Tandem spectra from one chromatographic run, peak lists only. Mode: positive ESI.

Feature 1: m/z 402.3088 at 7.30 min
Product m/z: 283.2633 284.2678 285.2686
Relative: 1.000 0.183 0.025

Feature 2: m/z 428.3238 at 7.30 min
Product m/z: 309.2786 310.2820 311.2952 311.2829 324.3221
Relative: 1.000 0.158 0.031 0.014 0.011

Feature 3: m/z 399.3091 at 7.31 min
Product m/z: 283.2627 296.2947 284.2671 297.2979
Relative: 1.000 0.405 0.091 0.061

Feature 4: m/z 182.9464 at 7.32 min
Product m/z: 153.9617 153.0693 164.1494 177.9967 151.0670 164.1107 165.1263 160.8625
Relative: 1.000 0.566 0.554 0.470 0.349 0.325 0.325 0.301

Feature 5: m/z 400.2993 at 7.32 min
Product m/z: 283.2633 296.2958 284.2686 297.2987
Relative: 1.000 0.222 0.126 0.052

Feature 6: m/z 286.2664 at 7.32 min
Product m/z: 268.3015 248.0604 226.9357 210.2029 249.1816 228.1440 217.8920 244.8906 272.2222 204.8522 267.1729 240.2269 174.1308 201.0519 247.0456 173.0179 225.9968 245.8725
Relative: 1.000 0.975 0.900 0.762 0.738 0.675 0.588 0.525 0.500 0.488 0.484 0.475 0.425 0.425 0.413 0.400 0.400 0.400

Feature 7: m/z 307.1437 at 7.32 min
Product m/z: 184.8809 225.9110 184.8922 293.2117 265.2358 156.8881 269.2156 238.8924 227.9236 185.8916 269.2043 293.2296 203.9876 226.8967 185.8791 250.9042 163.0474 267.2439 233.8936 270.2756 165.9094 292.3107 161.1336 249.0911 277.1595 235.9027 272.1667
Relative: 1.000 0.944 0.501 0.463 0.204 0.180 0.172 0.150 0.146 0.129 0.124 0.116 0.105 0.105 0.099 0.099 0.090 0.088 0.084 0.084 0.079 0.079 0.077 0.075 0.075 0.073 0.071

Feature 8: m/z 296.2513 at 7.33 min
Product m/z: 215.8885 217.0195 256.2571 279.2347 265.1758 216.9005 296.2531 282.2813 167.1424 201.0514 277.2145 256.2651 214.8930 216.9541 237.2295 278.2557 214.9152 235.2306 279.2447 257.1106 248.7323 217.8855 211.0547 213.8687
Relative: 1.000 0.609 0.570 0.482 0.406 0.372 0.352 0.332 0.322 0.307 0.306 0.304 0.287 0.267 0.263 0.257 0.243 0.233 0.228 0.223 0.218 0.203 0.203 0.203

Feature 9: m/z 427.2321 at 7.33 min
Product m/z: 309.2790 310.2828 311.2887 283.2638
Relative: 1.000 0.154 0.034 0.010

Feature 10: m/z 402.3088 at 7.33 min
Product m/z: 283.2630 284.2664
Relative: 1.000 0.136

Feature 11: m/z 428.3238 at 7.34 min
Product m/z: 309.2788 310.2827 311.2928
Relative: 1.000 0.172 0.047

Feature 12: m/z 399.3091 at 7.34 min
Product m/z: 283.2637 296.2956 284.2664 297.2986 281.2531
Relative: 1.000 0.163 0.084 0.026 0.011

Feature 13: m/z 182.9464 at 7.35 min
Product m/z: 165.9789 165.0485 151.0715 179.0010 154.1031 167.0122 167.1069
Relative: 1.000 0.955 0.597 0.478 0.433 0.358 0.358

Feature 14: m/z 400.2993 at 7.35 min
Product m/z: 283.2632 284.2671 296.2949 297.3017
Relative: 1.000 0.151 0.103 0.034

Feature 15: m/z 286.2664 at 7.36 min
Product m/z: 245.8914 203.0099 245.1608
Relative: 1.000 0.906 0.813

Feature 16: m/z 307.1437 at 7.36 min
Product m/z: 184.8872 225.9143 185.8893 291.2282 268.9189 185.8974 289.2229 226.9133 226.0426 263.1227 239.1080 171.1299 185.8765 229.0396 270.3240 270.2827 238.2229 222.1314 293.2117 227.8293 269.2118 268.2927
Relative: 1.000 0.655 0.108 0.093 0.086 0.084 0.080 0.076 0.075 0.075 0.071 0.068 0.068 0.066 0.066 0.065 0.061 0.058 0.058 0.053 0.050 0.048

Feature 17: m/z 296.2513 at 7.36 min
Product m/z: 256.2646 256.2561 279.2346 215.8921 216.9192 240.2056 213.8868 266.0849 254.8946 191.8509 261.2224 254.1181 243.2184 213.8633 256.9265 210.9953 214.9131 217.9022 215.9012 213.8769 256.1545 205.0853 253.2063
Relative: 1.000 0.697 0.554 0.454 0.414 0.362 0.346 0.285 0.274 0.264 0.238 0.228 0.213 0.207 0.202 0.197 0.197 0.191 0.189 0.176 0.171 0.155 0.155

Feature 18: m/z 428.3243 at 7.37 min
Product m/z: 309.2791 310.2841 311.2985 311.2868 324.3277 312.2981
Relative: 1.000 0.187 0.070 0.055 0.028 0.017

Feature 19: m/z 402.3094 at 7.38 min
Product m/z: 283.2638 284.2692 285.2692
Relative: 1.000 0.177 0.012

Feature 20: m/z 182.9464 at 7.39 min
Product m/z: 151.0701 177.0332 178.1143
Relative: 1.000 1.000 0.934

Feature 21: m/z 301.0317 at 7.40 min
Product m/z: 259.0956 261.0973 260.1034 260.0918 261.1200 217.8943 261.1920 181.0668 225.9646 274.9411 241.0938 262.1458 282.2775 228.0409 262.1586 261.1824 177.0238 189.1640 238.1299 268.2238 259.1414 239.1560 207.1862 258.8901
Relative: 1.000 0.281 0.193 0.125 0.116 0.105 0.101 0.096 0.091 0.086 0.077 0.073 0.073 0.070 0.063 0.062 0.060 0.060 0.060 0.058 0.057 0.055 0.053 0.052

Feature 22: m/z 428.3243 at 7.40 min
Product m/z: 309.2792 310.2846 311.2898 305.1084 311.3046 324.3240 312.2965 305.1200
Relative: 1.000 0.217 0.117 0.059 0.040 0.034 0.017 0.016

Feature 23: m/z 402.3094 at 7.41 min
Product m/z: 283.2634 284.2675
Relative: 1.000 0.165

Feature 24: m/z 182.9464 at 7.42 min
Product m/z: 167.0739 169.1717 178.9987 151.0669 165.9863
Relative: 1.000 1.000 0.444 0.370 0.370

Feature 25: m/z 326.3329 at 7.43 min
Product m/z: 243.8863 285.1023 289.1584 245.8828 289.1462 285.1702 244.8810 233.0924 215.8904
Relative: 1.000 0.682 0.546 0.514 0.387 0.168 0.139 0.111 0.106

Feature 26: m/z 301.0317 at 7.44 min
Product m/z: 238.1552 220.1353 179.1118 227.1750 229.9919 260.2389 263.1173 240.9467 179.9551 163.1071 155.9709 172.8692 199.8979 217.8867 217.8712 238.1398 198.1909 260.8920 213.1595
Relative: 1.000 0.895 0.756 0.674 0.663 0.640 0.593 0.558 0.547 0.523 0.512 0.477 0.465 0.454 0.442 0.430 0.407 0.395 0.384

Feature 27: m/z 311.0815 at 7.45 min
Product m/z: 273.1814 229.8578 278.1886 270.2751 217.1097 240.9090 231.0239 217.1252 231.8581 226.0333 229.0402 270.0613 240.2404 230.8617 274.2246 230.0221 273.1568 228.9437 269.3072 274.1788 270.1553 237.0135 307.3246
Relative: 1.000 0.372 0.295 0.289 0.250 0.222 0.220 0.215 0.209 0.205 0.196 0.177 0.167 0.164 0.160 0.148 0.148 0.145 0.141 0.138 0.132 0.128 0.128

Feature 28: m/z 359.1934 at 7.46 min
Product m/z: 318.2411 319.2451
Relative: 1.000 0.102

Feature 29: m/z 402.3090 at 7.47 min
Product m/z: 283.2625 284.2662 364.2300
Relative: 1.000 0.148 0.010

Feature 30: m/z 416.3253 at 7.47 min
Product m/z: 297.2791 298.2863 283.2639 377.1801 199.0414 333.1696 298.2657 299.2946 284.2716 384.3275 357.1302 334.1610 377.1631 274.0844 225.0787 357.2202 325.1638 153.0729 290.9964 295.0141 329.1193 311.1202 377.2045 310.3071 313.2198 371.2724 385.3115
Relative: 1.000 0.251 0.145 0.035 0.025 0.024 0.021 0.020 0.018 0.017 0.016 0.015 0.014 0.014 0.013 0.012 0.012 0.012 0.012 0.011 0.011 0.011 0.011 0.010 0.010 0.010 0.010

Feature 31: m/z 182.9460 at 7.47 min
Product m/z: 168.1072 166.0501 162.0711 158.9660 169.0126 165.9868
Relative: 1.000 0.864 0.818 0.750 0.591 0.568

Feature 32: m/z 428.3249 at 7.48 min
Product m/z: 309.2799 311.2950 310.2816 324.3252 305.1092 312.2973 325.3238 312.2867 323.3048 306.1164 323.3204 390.1237 387.2552 387.1420 325.3391 305.1295 170.0102 295.2964 342.2408 322.2968 313.2869 371.3296
Relative: 1.000 0.489 0.170 0.161 0.153 0.078 0.043 0.036 0.025 0.024 0.021 0.020 0.018 0.015 0.015 0.014 0.012 0.011 0.011 0.010 0.010 0.010

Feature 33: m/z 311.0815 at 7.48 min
Product m/z: 273.1790 230.8723 273.1888 268.3014 270.2831 231.8638 266.2514 268.3124 229.9926 251.1954 231.9408 236.1520 270.0698 161.0955 271.0820 273.1420 275.2402 293.2803 229.0344
Relative: 1.000 0.939 0.812 0.781 0.713 0.666 0.542 0.495 0.470 0.394 0.352 0.352 0.344 0.336 0.327 0.319 0.319 0.311 0.302

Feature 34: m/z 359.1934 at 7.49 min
Product m/z: 318.2430 319.2369 319.2492 340.3613 226.2178 321.1886 321.1742
Relative: 1.000 0.114 0.107 0.056 0.049 0.049 0.044

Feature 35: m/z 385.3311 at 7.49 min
Product m/z: 324.3262 325.3294 326.3330
Relative: 1.000 0.196 0.016

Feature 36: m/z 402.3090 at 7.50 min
Product m/z: 283.2632 284.2684 285.2728 255.9395 161.1357
Relative: 1.000 0.210 0.023 0.019 0.011

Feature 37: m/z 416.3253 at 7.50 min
Product m/z: 283.2646 297.2820 297.2669 298.2810 284.2707 377.1666 299.2993 365.7531 377.1074 377.1982 381.0726 345.2409 376.9683 164.9883 318.2459 369.3935 346.0823 299.2829 324.1259 310.3036 344.8145 275.1871 377.1810 289.1339 397.4405 272.1829 386.2161 378.2069 293.1822 327.2136 282.9183 311.2102 336.0087 375.3148 271.0792 311.3206
Relative: 1.000 0.625 0.152 0.126 0.085 0.044 0.042 0.035 0.034 0.034 0.033 0.031 0.030 0.029 0.029 0.029 0.027 0.026 0.026 0.025 0.025 0.024 0.024 0.024 0.024 0.023 0.022 0.022 0.021 0.021 0.020 0.020 0.019 0.019 0.019 0.019

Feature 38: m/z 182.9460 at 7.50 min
Product m/z: 151.0732 155.0154 167.9934 165.0900 164.0956
Relative: 1.000 1.000 0.424 0.379 0.349

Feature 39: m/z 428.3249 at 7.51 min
Product m/z: 309.2791 311.2956 310.2846 324.3233 305.1117 312.3041 325.3276 312.2899 311.7782 306.1097 323.3156 387.1521 310.3174 326.3272 410.4067 385.1549 349.0569 368.2649 325.3465 334.9954 335.2998 388.1679 261.1917 355.7373 222.9506 283.2705 199.0716 390.1457 349.1619 311.3255 387.1226 350.3883 392.3963
Relative: 1.000 0.811 0.257 0.149 0.143 0.076 0.070 0.065 0.026 0.026 0.026 0.023 0.021 0.018 0.018 0.018 0.016 0.016 0.016 0.015 0.015 0.015 0.015 0.015 0.014 0.014 0.013 0.013 0.012 0.012 0.012 0.011 0.011

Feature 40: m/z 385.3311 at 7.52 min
Product m/z: 324.3261 325.3291 326.3329
Relative: 1.000 0.178 0.016

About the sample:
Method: UPLC-QTOF DDA MS/MS, 1 uL injection
Run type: blank
Title: Zostera 171106 CDWpeak 150-1200mz
